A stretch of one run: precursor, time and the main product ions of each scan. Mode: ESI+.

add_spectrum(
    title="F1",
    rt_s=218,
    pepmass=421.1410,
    peak_list=[(298.0501,5),(363.1653,100),(364.1570,11),(364.1747,12),(375.1613,6)]
)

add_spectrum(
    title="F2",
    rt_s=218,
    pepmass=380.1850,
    peak_list=[(137.0472,18),(139.0717,13),(140.0462,15),(180.8989,37),(181.0539,15),(210.0545,24),(221.1260,16),(231.9432,18),(241.1048,16),(252.0207,14),(264.0516,16),(267.1638,25),(267.1738,15),(280.1870,32),(280.2033,100),(282.1313,15),(333.1660,21),(334.1990,30),(340.1570,16),(345.1545,15),(347.2228,28),(349.1458,15)]
)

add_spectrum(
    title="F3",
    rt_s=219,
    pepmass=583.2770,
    peak_list=[(115.0843,42),(140.0766,85),(223.1202,37),(250.1157,42),(293.1114,53),(306.0375,39),(322.2575,100),(353.2009,41),(357.2766,68),(357.3017,59),(371.0786,41),(385.1788,54),(414.0304,46),(429.9189,80),(436.3370,41),(450.3070,51),(467.0575,39),(467.3404,44),(472.0994,49),(501.9539,41),(520.3509,49),(546.5363,39)]
)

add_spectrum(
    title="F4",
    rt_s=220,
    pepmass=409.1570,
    peak_list=[(96.9936,30),(112.1186,35),(128.0663,24),(129.1041,26),(144.0663,23),(181.0230,42),(199.0280,67),(216.0533,38),(216.0716,67),(223.0179,50),(233.0799,100),(239.0624,26),(257.0735,26),(272.1688,36),(285.0732,45),(327.1816,36),(337.7256,31),(368.1495,36),(378.1273,39),(379.2450,25),(391.1739,29),(392.1878,31)]
)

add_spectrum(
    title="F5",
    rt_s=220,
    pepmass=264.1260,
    peak_list=[(91.0556,10),(94.0130,7),(104.0508,7),(132.0461,100),(133.0288,7),(133.0455,8),(135.0455,4),(149.0317,9),(164.0670,6),(164.0743,22),(172.0769,4),(178.0163,5),(187.0764,5),(213.1117,5)]
)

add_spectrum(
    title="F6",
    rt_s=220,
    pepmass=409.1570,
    peak_list=[(111.0484,21),(126.0539,17),(132.0449,38),(144.0688,30),(189.0455,19),(193.1035,23),(197.0468,19),(224.0495,18),(233.0785,100),(233.0887,36),(234.0592,19),(236.0725,22),(246.1167,19),(258.1276,18),(306.1658,32),(327.9842,17),(328.0002,31),(328.0107,19),(328.1627,30),(373.1566,24),(392.2652,23),(409.1562,39)]
)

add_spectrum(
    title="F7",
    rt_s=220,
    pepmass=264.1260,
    peak_list=[(91.0498,9),(91.0554,22),(98.0987,9),(104.0539,18),(123.0822,5),(132.0432,100),(132.0515,94),(133.0221,12),(133.0310,16),(133.0515,7),(137.0556,9),(137.0664,7),(149.0217,5),(149.0508,7),(164.0611,14),(164.0720,12),(165.0543,10),(173.1321,5),(173.1411,7),(182.0891,10),(182.1170,7),(221.1012,7)]
)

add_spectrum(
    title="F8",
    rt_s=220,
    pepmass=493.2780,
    peak_list=[(85.0292,47),(98.0071,49),(126.0573,49),(155.0919,44),(229.0324,44),(277.0349,47),(283.0075,68),(314.1537,51),(315.0934,100),(323.0952,70),(324.8708,70),(353.1885,82),(354.2488,54),(379.2597,67),(379.2759,44),(390.7174,63),(422.0316,49),(447.2766,44),(447.2952,56),(449.2328,46),(450.0894,58),(475.2677,49)]
)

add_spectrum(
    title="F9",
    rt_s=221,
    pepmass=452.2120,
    peak_list=[(96.0808,5),(123.0517,7),(228.1266,5),(246.0470,21),(252.2058,100),(253.2042,15),(267.1139,6),(281.0851,5),(281.1533,6),(288.1026,7),(330.1280,5),(341.0149,8),(344.6887,11),(352.2222,81),(352.2445,5),(407.0982,4),(408.2417,5),(409.1950,10),(423.1982,5),(435.2214,14),(435.2419,15),(452.2121,9)]
)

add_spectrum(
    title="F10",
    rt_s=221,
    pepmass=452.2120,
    peak_list=[(130.0499,6),(155.1707,6),(162.0938,6),(184.1391,4),(193.0266,5),(215.1525,10),(235.1372,4),(252.2070,63),(256.1066,4),(282.1018,6),(291.0971,7),(302.1801,7),(303.8938,6),(310.1910,4),(335.2076,6),(352.2220,100),(353.2242,14),(353.2394,8),(375.1161,6),(386.1430,10),(435.2232,17)]
)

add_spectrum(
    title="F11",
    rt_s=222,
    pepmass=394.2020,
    peak_list=[(294.2157,100),(294.2282,27),(295.2202,11)]
)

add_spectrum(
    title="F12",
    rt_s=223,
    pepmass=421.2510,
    peak_list=[(97.0318,28),(98.0972,30),(166.1353,41),(174.0726,32),(208.1503,54),(210.0788,100),(223.1497,68),(263.1077,56),(269.2328,41),(295.0294,55),(303.1841,29),(304.1677,32),(324.1171,29),(327.1753,36),(330.6531,26),(335.0702,28),(378.2574,29),(393.2078,32),(394.1733,30),(404.2246,39),(407.1381,31),(421.2506,68)]
)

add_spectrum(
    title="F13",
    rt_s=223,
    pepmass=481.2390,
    peak_list=[(131.0737,25),(183.1449,23),(195.0914,40),(241.1599,28),(253.1524,42),(275.0086,24),(287.0518,26),(296.9647,24),(332.3911,39),(337.0908,69),(340.2308,27),(351.1462,24),(354.2527,30),(363.1698,28),(399.0340,32),(410.2583,25),(435.2481,26),(438.2171,31),(463.1312,25),(463.2721,25),(464.2560,63),(481.2321,100)]
)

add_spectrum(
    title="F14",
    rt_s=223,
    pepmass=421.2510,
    peak_list=[(113.0757,39),(120.0823,29),(122.0341,35),(127.0132,33),(127.0529,35),(157.1038,37),(168.0302,100),(187.1423,31),(205.0946,39),(222.0008,40),(243.0996,33),(248.0694,29),(257.0455,33),(261.1176,55),(263.1208,38),(321.0960,38),(322.2107,55),(324.1725,45),(340.0644,42),(340.1464,32),(378.2468,43),(403.0961,36)]
)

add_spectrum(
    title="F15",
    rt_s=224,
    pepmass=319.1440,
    peak_list=[(91.0567,32),(118.0678,32),(137.0625,30),(148.1158,55),(159.0816,43),(176.1322,28),(189.0052,28),(202.1235,43),(218.9784,32),(219.0788,28),(219.9007,43),(220.0411,28),(227.0927,44),(227.1828,36),(230.1738,34),(236.8790,29),(237.1372,43),(238.1101,100),(244.8339,40),(260.1122,45),(277.1838,44),(302.1763,37)]
)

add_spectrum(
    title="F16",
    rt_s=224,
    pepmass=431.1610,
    peak_list=[(108.0880,55),(121.0853,85),(166.0564,34),(181.1223,37),(195.1231,53),(199.1435,100),(226.0444,47),(271.0813,55),(279.1247,69),(295.1870,37),(296.2016,39),(299.1663,39),(302.1569,32),(314.2277,47),(314.2393,46),(325.1543,49),(378.1626,73),(385.1572,38),(388.2373,42),(397.0839,88),(412.3255,42),(413.2404,67)]
)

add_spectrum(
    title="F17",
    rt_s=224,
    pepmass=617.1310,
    peak_list=[(207.0708,38),(261.1166,60),(296.1492,44),(376.9589,29),(408.1950,31),(414.0894,53),(432.1237,29),(437.0816,31),(455.1025,76),(456.1181,57),(457.1513,34),(472.6643,32),(492.2901,41),(497.0906,100),(497.1129,84),(501.2686,37),(526.2946,49),(533.2399,60),(554.2466,40),(564.4764,37),(581.3010,66),(599.1497,35)]
)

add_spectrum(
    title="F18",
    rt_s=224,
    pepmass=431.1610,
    peak_list=[(89.0491,34),(100.0523,30),(109.0300,35),(183.1476,34),(200.1489,100),(213.0194,64),(213.0407,48),(217.1253,31),(218.1561,31),(222.1172,45),(240.0923,35),(243.0869,37),(244.1550,35),(304.8019,36),(314.2165,63),(356.1046,35),(371.1536,53),(381.6850,58),(413.1855,51),(413.2394,49),(413.2762,76),(418.2109,33)]
)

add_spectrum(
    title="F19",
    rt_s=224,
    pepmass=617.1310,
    peak_list=[(114.0987,56),(157.0467,41),(226.0412,54),(282.1482,41),(304.0721,33),(338.0928,40),(346.0084,38),(397.2431,79),(407.2005,82),(453.8260,43),(456.0897,35),(462.2692,33),(470.3795,36),(484.2390,38),(504.2835,41),(522.2419,100),(546.1710,44),(572.0453,36),(585.2234,48),(585.2642,32),(600.1328,35),(602.8227,41)]
)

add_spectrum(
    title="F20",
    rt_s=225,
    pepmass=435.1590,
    peak_list=[(118.0815,40),(139.0753,46),(140.0686,45),(164.0530,46),(177.0931,40),(194.1370,61),(199.0318,52),(211.1073,45),(231.0820,57),(248.0936,78),(261.1354,57),(273.1257,100),(280.1516,58),(307.1724,42),(335.1233,54),(377.1767,69),(378.1802,40),(390.0746,52),(391.2010,97),(406.2495,54),(417.1990,57),(418.2470,78)]
)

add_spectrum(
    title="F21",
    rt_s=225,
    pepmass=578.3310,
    peak_list=[(89.0563,53),(112.1074,58),(133.0847,91),(134.0206,63),(157.0813,56),(159.0627,56),(169.1337,60),(253.1244,60),(254.1500,53),(259.0924,53),(278.8837,58),(365.1795,100),(383.1567,56),(390.7698,51),(406.6904,63),(440.2181,51),(445.5028,65),(447.1207,70),(459.9033,58),(489.2313,67),(561.2589,93),(561.3148,77)]
)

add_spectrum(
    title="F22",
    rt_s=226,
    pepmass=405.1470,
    peak_list=[(112.1130,17),(113.1161,17),(146.0625,21),(161.0672,62),(179.0439,17),(190.1675,21),(213.0431,24),(213.0553,17),(218.1094,50),(231.0829,100),(244.0665,20),(259.2181,17),(277.1052,17),(285.1266,17),(297.0896,21),(302.0443,34),(305.1693,17),(313.1517,18),(323.0495,17),(324.2008,41),(348.1761,21),(367.2889,39)]
)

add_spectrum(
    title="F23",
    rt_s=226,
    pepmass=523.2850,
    peak_list=[(112.1198,24),(125.1118,100),(145.0419,27),(192.0543,22),(229.0974,26),(274.1134,22),(277.1160,22),(284.2182,27),(294.0717,22),(305.1691,24),(323.0530,40),(343.1284,27),(374.1564,29),(421.1286,37),(423.1783,26),(424.3042,28),(447.9661,27),(450.2498,22),(451.3257,26),(464.2617,47),(479.2005,30),(491.1636,26)]
)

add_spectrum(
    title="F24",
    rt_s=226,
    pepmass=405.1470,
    peak_list=[(111.0763,41),(112.1145,50),(167.0367,19),(171.0654,21),(188.0678,25),(207.0727,23),(226.1423,30),(228.1049,48),(241.0535,27),(250.1804,37),(275.1169,52),(288.1749,23),(289.0980,26),(323.2040,29),(343.1736,100),(343.1910,22),(345.9212,26),(347.1624,43),(347.1819,47),(365.0939,23),(387.2162,47),(387.2432,20)]
)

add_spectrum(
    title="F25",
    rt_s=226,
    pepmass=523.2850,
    peak_list=[(104.1059,67),(141.0896,26),(151.0376,62),(184.0763,37),(212.1384,26),(213.1356,28),(241.0819,28),(258.8582,36),(281.0995,26),(343.8848,34),(380.6872,31),(406.2462,28),(419.0693,28),(425.1021,46),(428.1169,28),(444.0945,34),(457.0822,33),(464.2410,100),(465.2501,64),(480.2463,52),(497.2142,43),(506.3178,43)]
)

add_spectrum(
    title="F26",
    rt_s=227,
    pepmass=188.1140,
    peak_list=[(65.9405,8),(79.0552,8),(89.0412,26),(97.0389,8),(105.0509,18),(108.0736,8),(118.0651,10),(118.0839,11),(119.0836,8),(122.0341,8),(128.9860,12),(129.0583,9),(129.0716,15),(129.0791,14),(131.0270,8),(132.0856,9),(146.0827,17),(146.0913,15),(160.1130,100),(172.1078,10),(173.1254,15),(174.1219,19)]
)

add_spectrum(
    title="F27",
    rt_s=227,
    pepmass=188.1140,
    peak_list=[(76.9744,8),(79.0551,11),(119.0576,11),(119.0735,8),(121.0352,26),(130.9817,7),(134.0975,9),(141.0746,9),(146.0956,22),(147.1077,10),(147.9973,8),(160.1107,100),(160.1225,29),(161.0819,8),(161.1141,22),(170.0926,9),(172.0757,11),(172.1142,8),(173.1080,8),(174.1160,9),(186.1243,8),(188.1135,9)]
)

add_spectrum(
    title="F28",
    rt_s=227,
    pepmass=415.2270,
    peak_list=[(89.0617,100),(99.0411,18),(99.0492,6),(111.0368,7),(112.1168,7),(117.0291,7),(117.9417,10),(126.0940,7),(133.0820,26),(133.0902,23),(154.0954,15),(154.0999,7),(159.0281,6),(178.1351,8),(192.0343,6),(207.1651,6),(212.0149,6),(215.0560,6),(239.0740,6),(326.0840,6),(353.1231,7),(354.1117,8)]
)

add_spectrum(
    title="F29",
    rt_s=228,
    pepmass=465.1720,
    peak_list=[(85.0271,38),(114.0893,58),(170.0480,55),(225.0431,44),(235.0518,36),(237.0937,51),(239.0471,65),(247.0602,38),(252.0570,36),(254.2233,51),(282.1703,55),(293.1506,51),(311.0800,37),(319.1560,80),(322.1767,70),(326.1538,74),(352.2302,100),(366.1924,55),(380.1949,99),(407.1818,95),(407.1979,88),(417.1862,37)]
)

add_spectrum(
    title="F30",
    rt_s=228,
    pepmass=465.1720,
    peak_list=[(161.0973,12),(219.1182,15),(247.1263,15),(256.0606,12),(263.0263,15),(271.0685,19),(288.0985,18),(326.6714,12),(327.0501,17),(332.0740,12),(337.2083,12),(352.2670,13),(366.2499,31),(369.2176,16),(403.2271,14),(406.2822,18),(407.1915,100),(412.6700,25),(425.0893,25),(429.2196,14),(448.1980,23),(459.2396,17)]
)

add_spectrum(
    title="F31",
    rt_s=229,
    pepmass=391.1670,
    peak_list=[(120.1161,63),(151.0451,65),(171.1148,50),(181.1033,55),(187.0647,75),(208.0976,47),(212.0956,43),(215.0895,100),(215.9817,47),(239.1066,40),(240.0765,40),(245.0828,75),(246.1056,43),(251.0600,45),(258.1462,45),(266.1433,47),(275.1124,42),(290.1250,42),(310.1973,50),(317.9792,38),(334.1692,40),(345.1576,83)]
)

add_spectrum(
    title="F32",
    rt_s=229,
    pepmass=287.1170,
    peak_list=[(81.0342,9),(82.0656,7),(114.0203,4),(131.8830,4),(144.0906,9),(159.0231,7),(161.0610,4),(173.0797,100),(174.0672,7),(183.0141,7),(185.0058,4),(196.1232,5),(206.0996,4),(206.1188,4),(213.0275,6),(217.2008,10),(241.1435,12),(243.1813,5),(269.0913,7)]
)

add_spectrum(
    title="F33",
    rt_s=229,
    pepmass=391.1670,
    peak_list=[(112.1169,100),(128.0046,27),(139.0729,27),(161.0701,25),(198.1501,38),(214.0556,28),(221.0957,34),(232.0996,36),(246.1291,38),(253.1147,32),(259.1070,34),(275.0669,36),(303.0601,32),(306.1464,27),(329.1113,55),(331.2372,43),(333.1671,44),(343.1659,43),(343.1794,43),(373.2309,28),(387.1808,37),(391.1619,96)]
)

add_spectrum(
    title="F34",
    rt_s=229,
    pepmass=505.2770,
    peak_list=[(133.0861,17),(169.1334,10),(216.9220,9),(286.1020,10),(304.6812,8),(307.1833,21),(309.1250,9),(339.1706,10),(356.1888,10),(365.1547,13),(379.1011,9),(380.1757,10),(384.2070,24),(399.0628,10),(406.2362,10),(418.9633,9),(421.0469,9),(433.0738,9),(433.1794,13),(437.2354,100),(446.2685,12),(448.5055,10)]
)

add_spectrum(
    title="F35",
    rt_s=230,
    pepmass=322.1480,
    peak_list=[(55.0569,6),(83.0879,13),(94.0766,6),(112.1127,100),(113.1139,5),(121.0653,12),(131.0919,10),(146.0681,7),(159.0805,5),(187.0823,15),(201.0110,5),(205.0050,8),(209.1696,6),(222.0856,9),(224.0868,6),(229.0957,13),(235.1196,6),(263.0536,5),(277.1001,8),(304.1694,7),(306.1366,6),(318.8839,5)]
)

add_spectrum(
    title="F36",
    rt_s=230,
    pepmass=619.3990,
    peak_list=[(152.0405,66),(251.1287,47),(333.6743,60),(335.7925,49),(342.0805,53),(362.0117,64),(363.1275,47),(430.1451,70),(467.2891,91),(470.6817,51),(483.8192,57),(485.2000,74),(505.9227,51),(532.1961,100),(538.1775,70),(539.2827,77),(573.9680,51),(574.6563,60),(577.0930,62),(601.1676,51),(602.3573,100),(609.0735,51)]
)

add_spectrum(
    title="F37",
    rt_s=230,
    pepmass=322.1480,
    peak_list=[(83.0878,8),(112.1118,100),(113.1178,8),(130.0563,12),(134.0953,10),(142.0963,12),(145.0692,8),(151.0812,11),(160.0266,10),(164.0732,11),(168.1032,10),(176.1157,40),(180.0375,9),(211.0790,8),(222.0950,8),(226.1966,14),(233.1221,18),(235.1453,11),(264.1789,11),(288.9273,11),(304.1604,14),(304.1703,47)]
)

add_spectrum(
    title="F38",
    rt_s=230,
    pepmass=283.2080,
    peak_list=[(79.0583,11),(85.0555,17),(113.0640,9),(115.0049,9),(115.0912,12),(121.1027,28),(122.1019,12),(125.0957,23),(131.0838,12),(138.1349,26),(146.1009,18),(149.0241,11),(166.1213,64),(167.1043,22),(172.0919,9),(180.1046,16),(184.1362,100),(197.0508,9),(201.1558,18),(201.1671,37),(202.1026,28),(203.1193,24)]
)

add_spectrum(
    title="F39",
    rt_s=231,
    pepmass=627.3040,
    peak_list=[(99.0613,35),(116.0826,100),(127.0765,35),(135.0815,59),(153.0915,38),(199.1071,52),(322.1242,40),(327.0461,48),(362.0288,35),(390.1761,70),(399.2104,35),(433.2656,59),(483.3285,51),(512.2987,38),(543.1844,37),(550.1263,38),(555.3818,49),(567.1505,37),(595.8371,46),(597.3248,41),(607.1292,40),(610.2856,71)]
)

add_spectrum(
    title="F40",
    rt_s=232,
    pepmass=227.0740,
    peak_list=[(91.0506,8),(95.0247,24),(95.0324,8),(100.1115,9),(100.9918,11),(117.0338,18),(117.0410,34),(124.9889,13),(127.0096,8),(139.0507,53),(140.0503,12),(145.0102,32),(145.0195,100),(145.0323,23),(152.0563,21),(159.0899,14),(160.1188,24),(161.0600,26),(189.0433,58),(210.1348,9),(212.1378,24),(215.0596,13)]
)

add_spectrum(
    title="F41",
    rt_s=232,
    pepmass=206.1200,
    peak_list=[(77.0423,17),(79.0561,19),(93.0312,8),(95.0009,6),(100.1137,5),(107.0478,100),(107.0586,27),(108.0549,11),(121.0258,7),(124.0753,9),(124.0922,4),(149.0207,13),(149.0271,8),(162.0604,5)]
)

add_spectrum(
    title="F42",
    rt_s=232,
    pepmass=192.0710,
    peak_list=[(69.9908,8),(91.0513,9),(95.0936,13),(106.0620,12),(106.0669,32),(107.0698,30),(107.0777,32),(108.0812,81),(117.0543,9),(121.0950,17),(132.0786,12),(134.0607,100),(135.0635,9),(149.0835,78),(149.0896,26),(150.0511,8),(150.0879,78),(150.0963,64),(151.0923,10),(152.0610,9),(174.0863,10),(174.0977,16)]
)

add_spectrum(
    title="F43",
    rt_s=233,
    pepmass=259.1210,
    peak_list=[(85.0376,48),(98.9747,35),(101.8574,67),(106.9855,62),(108.0620,33),(115.0590,45),(122.9705,37),(133.0621,57),(136.9212,35),(143.0656,38),(144.0925,70),(162.0839,45),(167.9976,35),(172.1207,55),(177.0306,100),(177.1113,82),(195.0522,35),(201.1067,45),(212.0950,42),(223.0528,45),(228.1734,52),(233.0642,85)]
)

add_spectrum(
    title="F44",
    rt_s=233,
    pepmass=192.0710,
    peak_list=[(106.0623,7),(106.0688,13),(107.0726,29),(107.0834,6),(108.0813,38),(108.0877,23),(121.0872,4),(132.0789,6),(134.0607,52),(148.0760,5),(149.0856,59),(150.0925,100),(151.0889,5),(174.0935,8),(174.1000,4)]
)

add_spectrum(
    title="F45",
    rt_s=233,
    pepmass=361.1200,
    peak_list=[(84.0475,37),(115.0924,100),(127.0638,49),(137.9654,54),(141.1066,37),(187.0615,32),(191.0713,56),(192.0324,35),(200.0948,31),(202.0836,38),(233.0173,44),(236.0918,35),(237.0709,61),(246.0613,36),(256.9137,58),(265.1201,32),(267.0848,44),(267.1712,32),(272.1350,31),(280.1198,33),(301.1442,33),(303.1465,42)]
)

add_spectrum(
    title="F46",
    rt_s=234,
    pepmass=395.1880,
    peak_list=[(112.1190,22),(123.0950,13),(128.0738,12),(140.0722,16),(152.0284,16),(191.0257,13),(204.0845,15),(208.1285,13),(225.0629,12),(236.1630,19),(245.0334,32),(259.1610,18),(267.1692,100),(268.1620,19),(268.1854,17),(269.0945,19),(269.9400,12),(293.0667,14),(350.1690,16),(359.1932,14),(366.1731,34),(395.1887,21)]
)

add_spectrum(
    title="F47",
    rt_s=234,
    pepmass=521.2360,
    peak_list=[(413.1438,100),(453.9691,82)]
)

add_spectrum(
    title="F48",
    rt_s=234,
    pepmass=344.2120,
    peak_list=[(67.0530,8),(72.0518,11),(82.0776,13),(84.0829,11),(86.0964,10),(109.1001,44),(109.1061,46),(110.1036,17),(112.1120,43),(126.0928,16),(135.0821,10),(152.1004,11),(152.1097,21),(153.0944,16),(170.1172,100),(170.1266,20),(171.1236,12),(226.1479,11),(244.1512,21),(244.1618,15),(252.1907,8),(262.1637,8)]
)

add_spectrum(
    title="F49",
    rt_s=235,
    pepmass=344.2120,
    peak_list=[(109.1034,83),(112.1109,24),(115.0593,23),(126.0916,42),(126.0972,45),(128.0784,23),(141.0983,25),(152.1129,26),(160.0496,16),(160.0753,19),(170.0492,28),(170.1145,100),(170.1269,53),(182.0750,16),(185.0669,60),(205.0965,29),(215.1590,28),(241.1318,17),(253.1117,16),(267.0975,16),(295.1419,22),(316.1671,24)]
)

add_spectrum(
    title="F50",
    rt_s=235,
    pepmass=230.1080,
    peak_list=[(83.0879,9),(84.0465,7),(85.0291,100),(100.1147,35),(102.0516,9),(102.0590,14),(130.0507,6),(184.1347,22)]
)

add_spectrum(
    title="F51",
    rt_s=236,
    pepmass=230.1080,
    peak_list=[(55.0541,5),(83.0857,9),(85.0294,100),(100.1140,37),(102.0562,15),(130.0540,4),(184.1356,18)]
)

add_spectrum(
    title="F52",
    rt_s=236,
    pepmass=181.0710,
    peak_list=[(98.9662,6),(115.0533,5),(141.0612,6),(141.0727,18),(165.0696,100),(165.0777,39),(166.0759,53),(167.0796,6),(179.0831,6)]
)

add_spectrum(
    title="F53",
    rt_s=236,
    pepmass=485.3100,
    peak_list=[(112.1160,11),(114.0918,79),(153.0973,16),(210.1427,10),(210.1502,17),(223.0517,15),(224.1266,10),(227.1706,15),(227.1822,25),(228.1620,100),(228.1911,17),(241.1725,17),(244.2040,21),(245.1897,22),(274.1171,9),(336.2300,9),(340.2552,11),(340.2749,27),(341.2419,24),(341.2583,20),(358.2740,11),(467.3277,27)]
)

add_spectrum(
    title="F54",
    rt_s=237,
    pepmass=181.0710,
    peak_list=[(80.0597,5),(92.0614,5),(95.0542,6),(97.9722,4),(98.9584,4),(99.1001,10),(115.0546,15),(119.0223,5),(123.8992,5),(127.0570,6),(139.0589,14),(140.0532,5),(141.0691,16),(141.0774,6),(142.0815,6),(165.0701,100),(166.0753,58),(167.0811,12),(178.0814,15),(179.0916,6)]
)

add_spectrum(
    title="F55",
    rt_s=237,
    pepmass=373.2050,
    peak_list=[(96.0815,13),(112.1162,6),(114.0907,100),(114.0985,56),(115.0948,18),(128.0760,8),(154.1377,6),(175.9971,7),(182.1498,8),(182.1573,12),(206.1189,6),(210.1478,20),(210.1591,15),(223.1413,6),(228.1615,92),(228.1713,23),(229.1664,10),(242.1402,20),(245.1903,9),(250.1009,6),(256.1376,7),(323.1177,7)]
)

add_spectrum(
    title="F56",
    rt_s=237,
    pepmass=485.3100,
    peak_list=[(114.0891,47),(114.0947,100),(209.1657,31),(209.9621,22),(210.1500,17),(210.1583,17),(211.1538,17),(223.1483,31),(227.1738,53),(228.1624,96),(241.1523,18),(244.2048,15),(322.2516,16),(341.2398,51),(342.2538,16),(354.2374,18),(355.2259,30),(383.2014,16),(441.2145,26),(441.2401,17),(467.3089,16),(468.3223,29)]
)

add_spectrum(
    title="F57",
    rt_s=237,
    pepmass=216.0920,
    peak_list=[(53.0034,9),(70.0303,15),(83.0856,14),(91.0509,5),(98.0239,100),(98.0332,17),(98.1004,7),(108.0369,6),(114.0590,8),(116.0324,26),(117.0397,6),(127.0493,10),(133.9355,8),(142.0719,13),(143.0890,7),(152.1056,5),(158.0926,9),(162.1288,5),(170.0728,12),(183.1024,10),(199.0349,12),(214.0693,5)]
)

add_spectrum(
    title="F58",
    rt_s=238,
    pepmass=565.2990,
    peak_list=[(155.1133,4),(190.0533,5),(222.9854,5),(223.1549,7),(257.1205,5),(289.1881,6),(347.0716,4),(365.1744,9),(371.2641,7),(408.1553,6),(418.1817,10),(421.2112,7),(424.1269,10),(449.1613,5),(451.7488,4),(465.3081,100),(466.3051,16),(467.0548,7),(470.0214,5),(473.1903,7),(474.3065,5),(547.3235,7)]
)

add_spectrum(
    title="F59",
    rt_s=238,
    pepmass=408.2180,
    peak_list=[(86.1031,14),(158.0961,16),(159.1590,17),(177.0218,9),(177.0370,8),(238.1839,15),(254.1407,11),(260.9728,8),(274.1080,10),(277.0052,11),(280.2108,15),(301.1053,8),(315.1494,11),(336.2300,33),(345.0916,11),(345.1184,11),(346.2737,9),(348.2286,14),(348.2436,10),(391.1898,32),(392.0957,10),(408.2221,100)]
)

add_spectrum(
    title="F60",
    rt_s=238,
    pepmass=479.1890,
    peak_list=[(166.0915,63),(171.0800,81),(177.1040,48),(214.9593,45),(215.1068,50),(237.0877,42),(260.1178,45),(314.2107,53),(318.1295,53),(333.1537,100),(337.1501,48),(377.1913,53),(380.2578,95),(406.1628,60),(415.2121,53),(416.2086,68),(422.2908,45),(435.1880,65),(436.0571,53),(437.2379,63),(442.7434,42),(452.2506,73)]
)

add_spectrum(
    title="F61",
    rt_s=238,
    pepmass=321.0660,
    peak_list=[(98.0724,77),(112.1102,85),(128.9871,29),(138.1332,30),(149.0214,63),(149.0302,38),(159.0350,30),(181.1523,32),(185.0179,46),(187.0798,35),(193.0672,43),(198.1087,39),(199.2355,33),(205.0413,30),(205.0525,29),(205.0813,42),(205.0889,100),(205.1008,48),(207.0440,36),(207.0523,32),(281.1038,28),(303.2545,28)]
)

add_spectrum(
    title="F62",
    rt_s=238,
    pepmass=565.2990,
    peak_list=[(141.0773,11),(150.0900,11),(245.0832,10),(257.1161,35),(260.9881,10),(321.1566,12),(401.2543,14),(409.0283,12),(414.0923,19),(431.1204,21),(438.2331,10),(460.1825,13),(462.1533,12),(465.3044,100),(465.3238,31),(466.3233,31),(467.2760,13),(508.6687,10),(511.1204,10),(522.1966,11),(522.5295,11),(549.2258,10)]
)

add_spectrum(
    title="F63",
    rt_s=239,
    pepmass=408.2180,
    peak_list=[(146.0668,10),(163.1140,9),(186.1001,15),(215.0482,24),(215.1294,9),(227.0130,10),(247.1178,11),(248.0794,11),(263.1449,10),(275.1217,10),(280.2003,65),(294.0748,12),(303.2007,10),(309.0279,12),(319.1102,9),(326.1755,28),(336.1997,14),(340.1527,10),(345.1194,11),(345.1387,14),(348.2273,12),(408.2211,100)]
)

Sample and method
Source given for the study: cover crops
Preparation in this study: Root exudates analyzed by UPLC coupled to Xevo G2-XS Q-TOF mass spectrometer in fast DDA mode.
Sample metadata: material: root exudate
Project: CoverCrop RootExudates LCMS/MS DDA
